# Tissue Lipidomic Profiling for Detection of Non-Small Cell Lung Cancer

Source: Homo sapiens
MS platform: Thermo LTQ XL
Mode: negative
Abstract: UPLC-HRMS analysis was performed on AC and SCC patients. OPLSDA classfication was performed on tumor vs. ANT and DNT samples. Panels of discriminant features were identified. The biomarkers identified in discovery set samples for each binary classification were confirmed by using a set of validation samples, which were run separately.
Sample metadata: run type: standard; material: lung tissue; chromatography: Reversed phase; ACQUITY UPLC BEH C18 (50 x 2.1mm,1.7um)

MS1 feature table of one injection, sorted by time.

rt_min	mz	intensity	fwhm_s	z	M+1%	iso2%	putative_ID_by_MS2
0.12	112.9844	5.6e6	5	-	-	-
0.29	112.9844	6.1e6	11	-	-	-
0.31	132.8668	6.6e5	7	-	-	-
0.41	170.8325	2.1e6	6	1	4	45
0.41	168.8355	1.3e6	6	-	-	-
0.41	132.8668	8.5e5	6	-	-	-
0.43	197.8075	1.4e7	4	-	-	-
0.43	195.8105	1.1e7	4	-	-	-
0.43	160.8411	2.2e6	5	-	-	-
0.43	162.8382	2.2e6	5	-	-	-
0.43	257.8194	7.9e5	4	-	-	-
0.43	164.8353	6.3e5	5	-	-	-
0.43	305.9371	5.8e5	5	-	-	-
0.43	307.9342	4.0e5	5	-	-	-
0.43	174.8284	3.9e5	6	-	-	-
0.43	187.8604	3.8e5	5	-	-	-
0.43	269.9603	3.6e5	5	-	-	-
0.43	205.8393	3.5e5	6	-	-	-
0.43	189.8575	2.2e5	5	-	-	-
0.43	141.8671	1.8e5	5	-	-	-
0.43	176.8255	1.5e5	6	-	-	-
0.43	275.9263	1.4e5	5	-	-	-
0.43	271.9573	1.3e5	4	-	-	-
0.43	201.9252	8.3e4	5	-	-	-
0.43	239.9494	8.0e4	4	-	-	-
0.43	199.8495	7.3e4	8	-	-	-
0.43	299.9194	6.5e4	8	-	-	-
0.45	146.9650	1.3e6	6	-	-	-
0.45	119.9458	1.2e5	7	-	-	-
0.45	128.0343	1.2e5	7	-	-	-
0.45	168.0237	7.4e4	5	-	-	-
0.47	286.0271	1.1e6	5	-	-	-
0.47	187.0414	3.4e5	4	-	-	-
0.47	137.0346	3.1e5	8	-	-	-
0.47	251.9988	1.3e5	5	-	-	-
0.47	183.0660	1.0e5	9	-	-	-
0.47	399.2505	9.6e4	5	-	-	-
0.47	204.1238	8.2e4	5	-	-	-
0.47	186.1131	6.5e4	7	-	-	-
0.49	112.9844	7.2e6	40	-	-	-
0.49	226.9783	1.1e6	5	-	-	-
0.49	228.1604	6.1e5	6	1	15	-
0.49	126.9039	5.1e5	64	-	-	-
0.49	271.1038	4.4e5	6	1	9	-
0.49	167.0342	2.8e5	6	-	-	-
0.49	174.0013	2.1e5	6	-	-	-
0.49	187.0970	1.9e5	9	-	-	-
0.49	279.0896	1.4e5	8	-	-	-
0.49	214.1446	1.0e5	6	-	-	-
0.49	455.3499	9.7e4	7	-	-	-
0.49	170.9434	8.9e4	11	-	-	-
0.49	129.9747	8.7e4	7	-	-	-
0.49	469.9866	7.3e4	6	-	-	-
0.51	242.1762	9.9e6	7	1	14	1
0.51	248.9605	4.7e6	6	1	4	-
0.51	469.3653	6.3e5	7	1	32	-
0.51	195.0246	5.8e5	6	1	6	-
0.51	154.9728	4.7e5	9	-	-	-
0.51	152.9772	4.6e5	7	-	-	-
0.51	224.9990	2.8e5	5	-	-	-
0.51	384.9358	1.7e5	6	-	-	-
0.51	310.1642	1.2e5	5	-	-	-
0.51	264.9347	9.9e4	6	-	-	-
0.51	431.1413	7.6e4	6	-	-	-
0.53	270.2078	3.6e5	7	-	-	-
0.53	223.0283	7.3e4	8	-	-	-
0.53	256.1920	7.2e4	7	-	-	-
0.53	447.1349	6.6e4	7	-	-	-
0.53	157.0111	6.0e4	8	-	-	-
0.55	281.0101	1.7e5	7	-	-	-
0.55	376.0681	1.5e5	6	-	-	-
0.55	193.0866	1.5e5	7	-	-	-
0.55	262.0750	1.1e5	6	-	-	-
0.55	499.3761	7.1e4	8	-	-	-
0.55	297.0475	6.8e4	6	-	-	-
0.57	194.0818	7.8e5	7	1	11	-
0.57	385.0218	1.1e5	7	-	-	-
0.57	445.0976	9.8e4	6	-	-	-
0.57	353.0500	8.4e4	7	-	-	-
0.59	355.0293	1.0e6	7	1	19	10
0.59	431.1846	9.8e4	7	-	-	-
0.59	329.0300	8.8e4	7	-	-	-
0.59	291.1641	7.3e4	8	-	-	-
0.59	210.0770	6.7e4	8	-	-	-
0.61	481.3653	2.8e5	8	1	27	-
0.61	498.3558	8.2e4	7	1	28	-
0.61	459.0411	7.7e4	7	-	-	-
0.61	413.0531	7.5e4	6	-	-	-
0.61	423.0167	7.1e4	6	-	-	-
0.61	401.1232	5.9e4	6	-	-	-
0.63	265.1482	2.1e6	8	1	12	5
0.63	297.1533	6.9e5	7	1	16	-
0.63	132.8668	5.4e5	14	-	-	-
0.63	350.1262	6.6e4	6	-	-	-
0.63	447.2277	6.3e4	6	-	-	-
0.63	607.2657	5.9e4	6	-	-	-
0.65	429.0480	1.1e6	7	1	26	12
0.65	497.0357	1.3e5	6	-	-	-
0.65	666.0611	1.2e5	12	1	41	-
0.65	519.1160	9.6e4	6	-	-	-
0.65	427.0686	7.5e4	6	-	-	-
0.67	168.8355	8.9e5	31	-	-	-
0.67	174.8283	2.8e5	22	-	-	-
0.67	160.8411	2.1e5	28	-	-	-
0.67	197.8517	1.6e5	26	-	-	-
0.67	262.7691	1.4e5	24	-	-	-
0.67	176.8255	1.1e5	25	-	-	-
0.67	260.7721	1.0e5	44	-	-	-
0.67	199.8493	6.9e4	20	-	-	-
0.67	403.0487	6.8e4	7	-	-	-
0.67	447.9727	6.4e4	5	-	-	-
0.69	311.1692	2.1e6	7	1	18	5
0.69	275.1690	6.7e5	8	1	17	4
0.69	309.1747	5.1e5	8	1	17	-
0.69	162.8382	2.1e5	28	-	-	-
0.69	305.9371	1.1e5	25	-	-	-
0.69	165.9053	8.9e4	161	-	-	-
0.69	493.2486	6.8e4	7	-	-	-
0.69	487.0721	6.6e4	7	-	-	-
0.69	252.8451	6.2e4	47	-	-	-
0.71	248.8495	3.0e5	52	1	10	-
0.71	316.7395	1.7e5	307	-	-	-
0.71	163.9074	1.6e5	64	-	-	-
0.71	145.0509	6.6e4	13	-	-	-
0.71	247.1705	6.4e4	7	-	-	-
0.71	271.0076	6.0e4	85	-	-	-
0.73	170.8325	1.4e6	32	1	6	47
0.73	353.2010	2.8e5	7	1	18	-
0.73	195.8548	1.3e5	27	-	-	-
0.73	321.2111	1.2e5	8	-	-	-
0.75	132.8668	5.0e5	15	-	-	-
0.75	397.2270	1.5e5	8	1	19	-
0.75	210.9493	1.2e5	102	-	-	-
0.75	269.9603	1.0e5	51	-	-	-
0.75	501.0879	8.4e4	7	1	38	-
0.75	441.2534	8.2e4	8	-	-	-
0.75	477.0677	7.5e4	7	-	-	-
0.75	307.9340	6.9e4	21	-	-	-
0.75	507.2642	6.7e4	8	-	-	-
0.75	187.8604	6.5e4	17	-	-	-
0.75	207.9758	6.3e4	47	-	-	-
0.77	325.1849	2.2e6	7	1	19	5
0.77	503.0671	9.7e5	7	1	40	21
0.77	178.9771	6.8e5	412	-	-	-
0.77	246.8525	2.3e5	51	-	-	-
0.77	571.0547	1.8e5	7	1	42	-
0.77	593.1355	1.2e5	7	1	44	-
0.77	489.0154	1.1e5	7	1	29	-
0.77	228.9600	8.9e4	105	-	-	-
0.77	164.8353	7.5e4	19	-	-	-
0.77	264.7670	7.3e4	20	-	-	-
0.77	376.9528	6.5e4	76	-	-	-
0.77	393.1722	6.0e4	7	-	-	-
0.79	293.1799	9.0e5	7	1	16	5
0.79	250.8472	1.7e5	51	-	-	-
0.79	246.9653	1.1e5	84	-	-	-
0.79	653.3042	8.0e4	9	1	36	-
0.87	339.2004	1.6e6	8	1	23	5
0.87	255.8441	7.3e4	52	-	-	-
0.87	521.2796	5.9e4	8	-	-	-
0.88	303.2003	2.7e5	8	1	17	-
0.88	337.2060	2.2e5	7	1	22	-
0.92	473.2832	8.0e4	7	-	-	-
0.96	577.0861	7.4e5	7	1	44	29
0.96	645.0737	2.0e5	7	1	54	35
0.96	381.2322	1.0e5	8	-	-	-
0.96	667.1543	9.2e4	8	1	55	-
0.96	563.0340	6.8e4	9	1	44	-
0.96	425.2586	6.6e4	7	-	-	-
0.98	551.0867	6.2e4	6	1	42	-
1.06	132.8668	4.8e5	14	-	-	-
1.28	271.2282	7.3e4	10	-	-	-
1.28	145.0510	6.8e4	24	-	-	-
1.32	132.8668	4.9e5	9	-	-	-
1.32	651.1052	4.6e5	8	1	55	42
1.32	719.0927	1.9e5	8	1	56	39
1.34	112.9844	6.3e6	5	-	-	-
1.38	285.2438	6.7e4	11	-	-	-
1.46	112.9844	6.5e6	14	-	-	-
1.52	698.9124	1.2e5	15	1	14	38
1.53	132.8668	3.7e5	8	-	-	-
1.53	445.2395	1.4e5	6	1	20	-
1.53	519.3352	1.2e5	7	1	28	-
1.55	144.0557	9.0e4	366	-	-	-
1.57	145.0509	6.8e4	45	-	-	-
1.61	313.2754	4.2e5	7	1	21	-
1.65	112.9844	6.6e6	19	-	-	-
1.65	324.9428	1.3e5	26	-	-	-
1.65	141.0199	9.1e4	48	-	-	-
1.65	131.0353	6.3e4	57	-	-	-
1.69	132.8668	4.0e5	15	-	-	-
1.79	256.9553	4.4e5	406	-	-	-
1.81	129.0182	1.0e5	400	-	-	-
1.91	725.1241	2.8e5	6	1	58	36
1.91	793.1115	1.1e5	6	1	58	57
1.95	121.0395	1.5e5	7	-	-	-
2.01	145.0511	6.8e4	19	-	-	-
2.03	112.9844	6.7e6	7	-	-	-
2.03	126.9039	4.7e5	45	-	-	-
2.05	146.0238	3.3e5	26	1	12	-
2.07	134.0349	1.3e5	692	-	-	-
2.15	126.9039	4.6e5	15	-	-	-
2.16	132.8668	4.0e5	5	-	-	-
2.18	112.9844	6.6e6	9	-	-	-
2.18	274.9605	9.9e4	89	-	-	-
2.22	465.3051	6.5e4	9	-	-	-
2.24	473.2703	1.1e5	9	1	35	-
2.26	547.3667	1.6e5	8	1	40	-
2.26	698.9124	1.4e5	12	-	-	-
2.26	532.9261	9.4e4	12	-	-	-
2.26	723.5968	7.3e4	5	-	-	-
2.30	160.8411	1.4e5	108	-	-	-
2.34	112.9844	6.7e6	17	-	-	-
2.34	141.0199	9.4e4	77	-	-	-
2.38	341.3066	1.8e5	8	1	21	-
2.46	132.8668	4.1e5	17	-	-	-
2.46	145.0510	6.7e4	21	-	-	-
2.48	301.0181	8.8e4	89	-	-	-
2.54	131.0351	6.0e4	22	-	-	-
2.56	145.0509	7.3e4	14	-	-	-
2.64	305.9371	7.7e4	39	-	-	-
2.66	132.8668	3.9e5	15	-	-	-
2.72	131.0353	6.5e4	12	-	-	-
2.81	799.1428	1.5e5	7	1	72	51
2.83	867.1301	7.2e4	7	1	67	38
2.85	112.9844	6.6e6	7	-	-	-
2.89	132.8668	3.6e5	11	-	-	-
2.95	162.8382	1.3e5	97	-	-	-
2.99	132.8668	4.5e5	15	-	-	-
3.01	112.9844	7.7e6	12	-	-	-
3.01	700.9090	6.0e4	14	-	-	-
3.03	128.0090	4.8e5	111	-	-	-
3.03	532.9264	9.4e4	14	-	-	-
3.03	648.9155	6.0e4	14	-	-	-
3.05	698.9124	1.6e5	13	-	-	-
3.11	145.0508	6.4e4	18	-	-	-
3.17	101.9796	7.1e4	254	-	-	-
3.21	131.0353	6.2e4	18	-	-	-
3.25	132.8667	3.2e5	7	-	-	-
3.33	112.9844	7.8e6	14	-	-	-
3.33	103.9753	8.0e4	86	-	-	-
3.43	145.0508	6.2e4	17	-	-	-
3.45	132.8667	3.2e5	11	-	-	-
3.46	137.0234	1.5e5	182	-	-	-
3.52	132.8668	3.3e5	19	-	-	-
3.64	128.0090	4.6e5	16	-	-	-
3.64	149.9936	1.1e5	172	-	-	-
3.66	141.0199	8.7e4	16	-	-	-
3.66	145.0509	6.7e4	27	-	-	-
3.68	112.9844	7.7e6	21	-	-	-
3.68	131.0353	6.0e4	33	-	-	-
3.74	112.9843	7.5e6	5	-	-	-
3.74	126.9039	6.4e5	86	-	-	-
3.74	873.1611	1.1e5	6	1	78	55
3.80	742.5488	9.7e4	137	-	-	-
3.88	112.9843	7.7e6	5	-	-	-
3.90	223.0402	5.9e4	107	-	-	-
3.96	132.8668	2.8e5	20	-	-	-
4.03	112.9844	7.7e6	11	-	-	-
4.09	728.5329	6.4e4	68	-	-	-
4.13	318.7377	9.3e4	301	-	-	-
4.23	112.9844	7.8e6	11	-	-	-
4.27	191.0193	9.6e4	22	-	-	-
4.27	112.9809	7.1e4	28	-	-	-
4.27	145.0510	6.3e4	9	-	-	-
4.37	112.9844	7.6e6	8	-	-	-
4.41	126.9039	6.6e5	45	-	-	-
4.45	112.9844	7.6e6	5	-	-	-
4.58	128.0090	4.7e5	53	-	-	-
4.62	146.0238	4.2e5	366	-	-	-
4.62	132.8668	3.2e5	41	-	-	-
4.64	112.9844	7.8e6	20	-	-	-
4.80	174.8282	9.0e4	29	-	-	-
4.84	126.9039	7.0e5	9	-	-	-
4.84	145.0508	6.8e4	32	-	-	-
4.88	112.9844	7.7e6	6	-	-	-
4.88	128.0090	4.5e5	26	-	-	-
4.90	469.0217	2.1e5	249	-	-	-
4.92	132.8668	4.3e5	14	-	-	-
4.92	307.9341	7.2e4	7	-	-	-
4.94	112.9844	7.3e6	6	-	-	-
4.98	141.0198	8.8e4	81	-	-	-
5.02	301.0181	1.2e5	255	-	-	-
5.07	126.9039	6.7e5	13	-	-	-
5.07	262.8802	6.8e4	130	-	-	-
5.09	145.0507	7.3e4	8	-	-	-
5.17	131.0353	7.3e4	12	-	-	-
5.25	112.9843	7.8e6	12	-	-	-
5.27	132.8668	2.8e5	33	-	-	-
5.29	457.1068	2.2e5	249	-	-	-
5.29	112.9884	6.1e4	71	-	-	-
5.39	279.0895	7.1e4	260	-	-	-
5.41	112.9806	7.3e4	19	-	-	-
5.43	145.0509	7.0e4	28	-	-	-
5.43	649.5534	6.0e4	51	-	-	-
5.45	112.9844	7.6e6	8	-	-	-
5.45	174.8283	9.7e4	44	-	-	-
5.47	126.9039	6.5e5	33	-	-	-
5.58	112.9843	7.7e6	11	-	-	-
5.60	131.0353	5.9e4	25	-	-	-
5.66	128.0090	4.7e5	31	-	-	-
5.70	141.0198	8.5e4	46	-	-	-
5.72	112.9843	7.9e6	5	-	-	-
5.74	162.8382	1.6e5	5	-	-	-
5.88	141.0196	9.4e4	12	-	-	-
5.92	112.9843	8.5e6	11	-	-	-
5.94	187.9413	1.0e5	7	-	-	-
5.98	456.1059	8.2e5	253	-	-	-
5.98	372.1404	7.6e4	244	-	-	-
6.02	132.8667	2.4e5	10	-	-	-
6.05	582.5112	1.0e5	7	-	-	-
6.09	112.9844	7.9e6	25	-	-	-
6.12	145.0509	7.8e4	89	-	-	-
6.12	131.0353	6.2e4	24	-	-	-
6.23	126.9040	5.9e5	8	-	-	-
6.23	132.8668	1.9e5	21	-	-	-
6.30	134.8936	2.3e5	28	-	-	-
6.48	141.0198	7.4e4	47	-	-	-
6.51	112.9843	7.7e6	8	-	-	-
6.58	132.8667	1.9e5	8	-	-	-
6.69	235.9261	1.1e5	8	-	-	-
6.69	112.9808	6.9e4	38	-	-	-
6.72	132.8667	2.6e5	19	-	-	-
6.72	162.8383	6.8e4	11	-	-	-
6.83	144.9225	1.1e5	70	-	-	-
6.87	134.8936	3.0e5	13	-	-	-
6.87	116.9273	1.6e5	72	-	-	-
6.87	280.9973	9.6e4	28	-	-	-
6.87	100.9323	6.9e4	72	-	-	-
6.94	112.9843	7.8e6	26	-	-	-
7.05	115.9195	3.5e5	74	-	-	-
7.05	212.9105	2.9e5	30	-	-	-
7.05	501.0925	1.3e5	74	-	-	-
7.05	136.8906	1.1e5	19	-	-	-
7.12	112.9844	7.6e6	11	-	-	-
7.15	668.5097	9.3e4	11	-	-	-
7.15	600.5229	7.0e4	8	-	-	-
7.19	134.8936	1.9e5	8	-	-	-
7.26	174.8283	1.2e5	86	-	-	-
7.29	132.8668	4.7e5	21	-	-	-
7.29	134.8639	3.5e5	27	-	-	-
7.29	231.9315	2.9e5	8	-	-	-
7.29	249.9782	2.2e5	8	-	-	-
7.29	269.9602	2.1e5	12	-	-	-
7.29	187.9412	1.8e5	10	-	-	-
7.29	235.9259	1.7e5	6	-	-	-
7.32	112.9843	8.5e6	13	1	2	-
7.32	107.0238	1.9e5	394	-	-	-
7.32	362.9412	7.6e4	19	-	-	-
7.32	131.0351	6.6e4	30	-	-	-
7.35	698.9122	2.1e5	19	-	-	-
7.35	696.4874	1.7e5	13	1	66	-
7.35	716.4906	1.0e5	13	-	-	-
7.35	230.0205	8.5e4	19	-	-	-
7.35	648.9141	7.4e4	15	-	-	-
7.35	156.8940	6.9e4	13	-	-	-
7.35	236.1054	6.0e4	17	-	-	-
7.38	582.5116	5.5e7	11	1	38	8
7.38	650.4992	2.9e7	11	1	41	9
7.38	572.4824	1.6e7	11	1	37	30
7.38	599.5014	9.5e6	11	1	36	8
7.38	536.5046	1.3e6	11	1	46	8	Cer 34:1;O2, C34H67NO3 [M-H]-
7.38	664.4184	7.5e5	15	1	35	8
7.38	128.0090	6.4e5	377	-	-	-
7.38	626.5372	6.1e5	11	1	46	-
7.38	621.5218	5.6e5	11	1	32	-
7.38	112.9822	5.2e5	9	-	-	-
7.38	652.4748	3.3e5	11	1	43	-
7.38	665.5239	2.6e5	11	1	42	-
7.38	137.0233	1.6e5	122	-	-	-
7.38	145.6286	1.4e5	10	-	-	-
7.38	700.4954	8.3e4	10	-	-	-
7.38	724.9107	8.2e4	19	-	-	-
7.38	624.5214	8.1e4	8	-	-	-
7.38	471.0670	7.3e4	17	-	-	-
7.38	238.9318	7.1e4	13	-	-	-
7.38	162.6258	7.0e4	11	-	-	-
7.38	702.4564	6.8e4	13	-	-	-
7.38	808.6322	6.2e4	26	-	-	-
7.41	242.9435	1.7e5	359	-	-	-
7.41	138.0186	1.4e5	466	-	-	-
7.41	650.4415	1.3e5	10	-	-	-
7.41	144.0193	1.1e5	686	-	-	-
7.41	532.9259	1.1e5	19	-	-	-
7.41	419.0392	1.0e5	17	-	-	-
7.41	378.9188	9.8e4	21	-	-	-
7.41	310.9313	9.6e4	25	-	-	-
7.41	742.5450	9.0e4	15	1	61	-
7.41	726.5725	7.8e4	13	-	-	-
7.41	164.9264	7.4e4	19	-	-	-
7.41	147.0553	6.7e4	13	-	-	-
7.41	294.1793	5.9e4	17	-	-	-
7.45	112.9883	8.8e4	87	-	-	-
7.48	126.9038	6.5e5	34	-	-	-
7.48	133.0396	9.1e4	61	-	-	-
7.51	112.9843	9.1e6	22	-	-	-
7.51	141.0193	9.2e4	14	-	-	-
7.51	145.0508	6.3e4	28	-	-	-
7.61	174.8282	1.1e5	39	-	-	-
7.85	269.9602	1.5e5	25	-	-	-
